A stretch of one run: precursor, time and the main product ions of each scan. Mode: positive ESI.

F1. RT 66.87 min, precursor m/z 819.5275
183.9934 21
185.0024 5
322.0082 19
445.5231 54
463.5004 100
634.7230 13
673.7476 55
678.7736 4
695.7551 66
759.5655 5
760.6809 6
800.9435 12
801.8660 15
802.6774 11

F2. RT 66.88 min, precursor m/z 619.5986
135.0449 6
149.0805 6
151.1265 5
165.0999 5
177.1300 6
205.1845 5
233.2144 5
247.2324 6
297.3428 8
345.3955 49
363.4386 100
373.4318 9
391.4561 18
601.6869 17

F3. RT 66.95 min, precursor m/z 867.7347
120.9660 3
146.9817 37
164.0084 3
184.0730 80
185.0771 7
207.9980 7
278.9399 3
599.5017 4
662.6807 6
683.6595 3
684.6610 100
704.6669 3
723.4680 3
808.6536 62

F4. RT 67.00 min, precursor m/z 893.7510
111.9550 6
146.9819 10
165.1852 6
180.0175 7
184.0730 100
185.0779 12
194.1925 6
265.9287 6
322.3523 6
561.7220 6
597.5447 6
699.6112 6
753.3026 6
761.2662 8

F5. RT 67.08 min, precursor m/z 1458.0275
602.6550 13
603.6726 10
605.6275 10
855.2871 11
857.5997 10
1247.0812 23
1321.0835 27
1335.0896 100
1350.6957 12
1351.3511 17
1409.0513 27
1423.2152 27
1439.4213 13
1440.3145 20

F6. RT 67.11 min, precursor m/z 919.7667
146.9814 32
182.1333 4
184.0730 100
188.1574 5
347.7653 5
381.0372 5
639.1406 25
683.3001 5
715.6577 11
727.6741 5
737.6442 24
832.5854 8
861.6450 6
883.4051 5

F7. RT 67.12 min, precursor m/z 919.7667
637.4851 26
639.2990 64
674.4261 15
736.7634 19
831.7473 22
832.7376 42
837.8583 15
858.8893 13
859.7722 57
860.7765 61
861.8493 45
900.9786 31
901.8766 100
902.8535 22

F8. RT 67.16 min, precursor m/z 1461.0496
854.5258 35
857.5858 25
858.4196 30
859.4974 20
860.4941 24
867.5793 48
868.6169 35
871.5460 75
872.5072 40
877.4437 21
878.6562 36
885.8667 39
886.5923 100
1443.0654 60

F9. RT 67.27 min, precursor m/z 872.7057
183.9694 100
608.5862 3
687.7340 17
812.7776 5
813.8486 7
853.9388 7
854.8841 17
855.6926 4

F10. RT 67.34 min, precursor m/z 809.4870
340.0496 17
435.4648 100
791.8908 5
792.5689 9

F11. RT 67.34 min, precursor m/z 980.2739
147.0655 24
149.0447 63
207.0321 20
221.0842 91
225.0426 49
239.0950 24
281.0508 100
285.0092 24
299.0610 62
341.0173 90
355.0694 90
359.0281 56
415.0363 40
429.0880 23

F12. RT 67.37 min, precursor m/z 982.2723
147.0656 31
149.0448 83
221.0844 100
225.0428 51
281.0511 98
282.0516 29
299.0614 57
341.0175 77
342.0181 33
343.0158 33
355.0696 70
357.0676 33
359.0284 50
415.0364 30

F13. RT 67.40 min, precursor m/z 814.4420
183.9738 17
339.2743 12
364.2468 9
390.3014 6
392.3317 38
420.3216 16
423.4122 13
448.4090 8
474.4309 5
476.4293 100
629.6446 16
673.7447 7
795.8780 7
796.7675 27

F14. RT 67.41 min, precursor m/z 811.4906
340.0499 20
341.0507 7
342.0459 5
435.5185 61
436.5151 100
437.4895 31
751.6566 12
752.6775 6
792.8853 6
793.6219 16
794.5738 7

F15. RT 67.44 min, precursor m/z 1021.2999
299.1864 16
341.3551 17
613.7068 37
614.5740 25
701.7725 27
902.9615 25
958.2250 19
963.1432 25
964.1964 32
977.6140 16
986.0552 22
991.8113 24
1003.1538 100
1003.9893 44

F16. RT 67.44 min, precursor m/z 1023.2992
574.5171 18
602.4874 30
726.3456 17
758.8839 34
783.9716 24
802.8561 30
908.9260 23
928.0751 26
940.6507 17
945.8105 19
947.5859 33
964.8950 34
1005.1315 81
1006.0905 100

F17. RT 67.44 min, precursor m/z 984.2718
149.0446 100
221.0841 97
225.0426 52
281.0508 98
282.0508 50
283.0476 60
299.0613 54
301.0580 42
341.0167 55
342.0176 51
343.0151 67
355.0689 58
357.0672 68
361.0254 43

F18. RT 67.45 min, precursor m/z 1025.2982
458.3105 20
475.5176 26
743.8498 26
811.7314 24
850.7715 20
878.9426 21
937.8828 25
965.0764 34
966.0643 38
966.9106 31
979.9745 20
990.0298 41
1007.1001 32
1008.0791 100

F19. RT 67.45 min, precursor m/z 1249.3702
149.0441 4
207.0671 8
223.0634 9
237.0788 100
238.0793 18
239.0754 10
270.9807 4
405.0524 4
418.0334 4
509.8313 4
585.3413 4
587.5491 5
681.9419 3
854.8045 4

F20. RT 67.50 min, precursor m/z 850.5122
146.9816 19
184.0729 100
274.9692 5
399.9975 4
400.9960 11
576.5092 3
645.6159 9
667.5957 7
674.9473 6
791.5903 20

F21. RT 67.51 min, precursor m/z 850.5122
183.9834 8
576.5877 8
577.5945 6
651.7056 6
709.7908 6
768.7621 3
790.6859 4
791.8141 100
807.8199 8
831.9304 5
832.8505 7

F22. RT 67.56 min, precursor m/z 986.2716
149.0449 91
221.0838 100
222.0838 45
223.0800 60
281.0503 40
282.0517 43
283.0475 46
301.0607 45
343.0143 68
344.0158 33
357.0677 66
358.0670 37
361.0226 41
417.0320 36

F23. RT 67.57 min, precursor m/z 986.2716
280.9883 50
282.9966 66
343.0601 40
356.0743 38
357.0380 60
430.0822 41
431.0675 100
432.0475 77
433.0912 64
505.1069 61
506.1417 67
507.1414 84
508.1297 40
969.0743 51

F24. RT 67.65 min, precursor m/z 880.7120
183.9574 52
581.5435 6
607.5495 5
697.7593 4
739.6857 12
819.8621 11
820.7408 100
821.7004 84
837.7137 24
862.0311 4
862.9002 7
863.7994 3

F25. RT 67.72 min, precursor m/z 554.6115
283.3194 2
296.3318 36
297.3347 46
298.3383 6
300.3264 4
301.3297 5
535.6017 23
536.6044 6
552.6127 4
554.6142 100

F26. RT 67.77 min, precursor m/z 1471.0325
850.5901 19
867.6733 30
869.7306 28
877.6754 29
878.6107 100
893.6953 24
894.7119 19
896.7089 23
898.6302 33
1216.7932 23
1411.5576 22
1452.8569 23
1453.6138 23
1454.3513 21

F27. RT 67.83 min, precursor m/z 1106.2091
296.3311 5
297.3343 3
552.6081 56
553.6108 100
554.6135 49
555.6152 5

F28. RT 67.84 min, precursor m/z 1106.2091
553.0206 92
553.7166 100
554.5030 36

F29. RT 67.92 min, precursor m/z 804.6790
184.0116 100
605.6519 52
619.7074 5
663.6789 5
745.6245 8
785.8510 3
786.8703 8
787.7301 5

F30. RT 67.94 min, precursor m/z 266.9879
123.0298 14
169.0576 31
203.1349 5
206.2571 4
207.1264 23
209.2254 13
211.1847 8
221.2365 15
225.1754 12
231.2371 13
239.1709 5
248.2708 25
249.2469 100
250.2770 9

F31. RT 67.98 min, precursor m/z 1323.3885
163.0603 5
207.0681 6
223.0632 7
225.0429 3
237.0791 100
238.0795 19
281.0518 3
311.0979 5

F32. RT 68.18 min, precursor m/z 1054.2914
149.0447 63
221.0842 96
225.0426 47
239.0949 29
281.0508 81
282.0513 30
285.0095 26
299.0613 51
341.0174 59
342.0179 27
355.0693 100
356.0700 50
359.0281 42
415.0363 28

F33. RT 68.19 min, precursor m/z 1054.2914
147.0655 21
149.0447 53
207.0321 18
221.0842 85
225.0426 41
239.0948 23
281.0508 79
285.0095 26
299.0612 50
341.0174 61
355.0694 100
359.0283 38
400.9839 17
415.0364 34

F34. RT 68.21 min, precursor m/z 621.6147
141.0227 24
155.0444 32
169.0736 35
183.0647 36
197.1926 31
211.1408 26
225.1590 31
239.1662 51
253.2602 18
297.2165 62
309.2800 53
347.3601 68
365.3209 100
603.5930 37

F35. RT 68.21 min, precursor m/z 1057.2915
147.0655 31
149.0447 77
221.0842 100
222.0849 33
225.0426 46
281.0508 81
282.0514 43
299.0612 52
341.0172 47
342.0181 35
355.0694 73
356.0701 54
357.0674 43
359.0282 31

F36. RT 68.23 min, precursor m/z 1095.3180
390.1090 20
450.2812 13
490.4397 17
491.5295 28
772.7276 18
773.5751 30
1008.3043 23
1034.2931 23
1034.9279 18
1036.0586 29
1037.1421 28
1037.9209 14
1078.1482 100
1079.1576 46

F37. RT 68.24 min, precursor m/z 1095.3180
388.1781 13
486.3901 21
490.3610 91
491.3797 16
729.5583 22
772.7024 48
773.6846 16
1007.2123 24
1034.9626 20
1035.8589 29
1037.5499 20
1059.4552 17
1077.0803 100
1077.9862 53

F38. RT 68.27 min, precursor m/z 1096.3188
815.8914 20
896.6630 30
904.5635 23
909.2070 15
962.6296 19
978.2085 14
984.1904 18
1023.8893 43
1038.0988 32
1038.9230 23
1062.0437 17
1067.8448 17
1080.0547 100
1080.9027 37

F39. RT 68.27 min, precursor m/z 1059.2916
149.0447 90
221.0842 100
222.0848 47
223.0807 52
225.0427 49
281.0509 75
282.0514 49
283.0479 57
341.0173 41
343.0153 46
355.0696 65
356.0700 59
357.0675 84
358.0678 44

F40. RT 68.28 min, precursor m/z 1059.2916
281.0478 38
282.0393 28
283.0490 37
355.1328 69
356.1280 69
357.1032 100
358.1155 55
359.1141 27
429.1423 21
430.1722 32
431.1562 49
432.1380 35
505.1691 37
506.1602 36

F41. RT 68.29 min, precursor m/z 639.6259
145.0186 5
173.1142 9
201.1476 36
283.3247 10
312.3329 7
313.2833 7
493.3365 5
579.4126 13
581.4444 8
583.3976 14
603.7100 8
604.6368 9
621.6649 100
622.7340 21

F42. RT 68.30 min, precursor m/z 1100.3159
464.3312 21
490.4124 79
518.4890 24
759.5370 16
772.3589 17
906.4174 19
1011.8931 19
1015.8890 16
1038.0715 19
1040.2421 29
1041.0962 20
1064.2740 18
1082.0624 100
1083.1775 64

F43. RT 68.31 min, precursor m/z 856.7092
183.9516 100
581.6283 3
838.9000 4

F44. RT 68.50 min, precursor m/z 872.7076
183.9890 100
543.5141 16
544.4813 9
615.5416 11
616.7043 8
617.5358 10
618.5755 10
643.5779 9
644.5588 11
687.7504 18
813.7288 11
854.0648 10
854.9644 19
855.7509 11

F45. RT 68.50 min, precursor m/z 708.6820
184.0730 38
322.3462 13
340.3564 26
368.3882 17
430.7940 12
448.8033 13
514.8875 34
516.9042 10
532.8976 13
540.8878 13
542.8847 12
622.8062 22
667.2344 12
690.7112 100

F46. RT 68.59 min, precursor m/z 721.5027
183.9888 100
185.0072 11
580.6183 12
595.3783 20
597.5418 11
661.5853 33
662.5967 10
663.6412 18
679.5599 9
685.7322 9
686.7371 7
702.8093 34
703.7759 81
704.7142 23

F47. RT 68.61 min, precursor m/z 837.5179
339.9957 15
445.5071 54
463.4999 100
778.6917 7
820.3633 11

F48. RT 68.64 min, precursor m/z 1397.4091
163.0611 3
207.0318 4
207.0687 7
223.0632 14
225.0432 3
237.0790 100
238.0791 15

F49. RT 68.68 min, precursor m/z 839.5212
340.0058 17
341.1194 10
342.0872 15
445.5368 52
463.4932 100
564.6719 20
762.6185 15
779.7616 32
780.7587 43
792.7034 26
795.8586 10
821.1102 9
822.0834 31
822.7998 19

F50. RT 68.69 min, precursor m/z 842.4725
287.2339 6
313.2789 9
392.3278 10
495.5018 50
521.5533 74
543.5225 7
569.5212 22
571.6428 9
597.5947 38
625.6296 30
782.8203 6
807.8692 7
825.0152 11
825.8144 100

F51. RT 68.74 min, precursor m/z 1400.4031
851.5143 3
1128.3574 5
1129.3595 6
1350.7314 49
1351.3696 100
1382.2113 3

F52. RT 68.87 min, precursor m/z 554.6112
296.3314 34
297.3344 44
298.3379 5
300.3264 4
301.3293 5
535.6010 27
536.6037 6
554.6135 100

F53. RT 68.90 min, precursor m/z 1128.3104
147.0655 26
149.0446 65
221.0842 100
225.0425 52
239.0948 26
281.0507 79
282.0514 24
285.0093 31
299.0610 47
341.0174 69
342.0177 25
355.0693 83
356.0702 37
359.0279 46

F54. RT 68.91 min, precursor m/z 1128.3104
149.0447 55
207.0320 22
221.0841 99
225.0426 48
239.0947 28
266.9986 22
281.0508 84
285.0093 31
299.0612 52
341.0173 83
355.0693 100
359.0281 52
400.9837 22
415.0363 31

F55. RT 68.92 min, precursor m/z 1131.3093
147.0655 26
149.0446 75
221.0840 100
222.0848 26
225.0425 43
281.0506 60
282.0509 30
299.0609 41
341.0170 59
342.0174 31
355.0691 60
356.0695 38
357.0679 27
359.0276 36

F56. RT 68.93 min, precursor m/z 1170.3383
392.6685 18
465.4782 19
832.8528 17
956.4265 19
987.8418 22
1044.3994 18
1098.6593 22
1111.1406 63
1112.1650 48
1125.1995 20
1128.0277 25
1129.8589 17
1153.1973 100
1154.2607 63

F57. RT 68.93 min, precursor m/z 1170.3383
560.4480 36
561.6110 45
886.5483 33
914.3653 24
982.0898 23
1001.5586 29
1064.1437 25
1109.2633 23
1110.1975 40
1111.2324 47
1112.4178 22
1134.0698 25
1152.0942 100
1153.0419 33

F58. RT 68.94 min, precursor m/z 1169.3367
560.4604 35
994.9688 22
1037.0686 19
1038.1622 19
1067.9327 19
1074.3190 21
1094.9561 36
1109.0381 79
1111.4385 45
1125.0383 25
1129.8711 22
1133.1685 28
1151.0515 65
1152.0652 100

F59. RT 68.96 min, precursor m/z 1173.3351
546.5427 60
569.4658 48
590.4696 32
667.5820 29
723.7751 37
914.6335 34
987.8306 36
998.8763 28
1014.9332 29
1077.2052 44
1113.0903 100
1114.9446 41
1155.1165 47
1156.0833 42

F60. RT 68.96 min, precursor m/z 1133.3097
149.0447 80
221.0842 100
222.0847 47
223.0806 43
225.0427 54
281.0509 63
282.0515 46
283.0482 49
341.0175 48
342.0179 39
343.0152 49
355.0695 58
356.0702 49
357.0673 67

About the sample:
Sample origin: Homo sapiens
MS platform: LTQ Orbitrap Velos
Preparation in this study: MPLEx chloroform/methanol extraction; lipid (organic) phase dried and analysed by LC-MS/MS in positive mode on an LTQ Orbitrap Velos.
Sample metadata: treatment: MERS-CoV delta4b mutant infection; method: lipidomics, positive mode; material: Calu-3 2B4 cells; time: 3 hours
Study: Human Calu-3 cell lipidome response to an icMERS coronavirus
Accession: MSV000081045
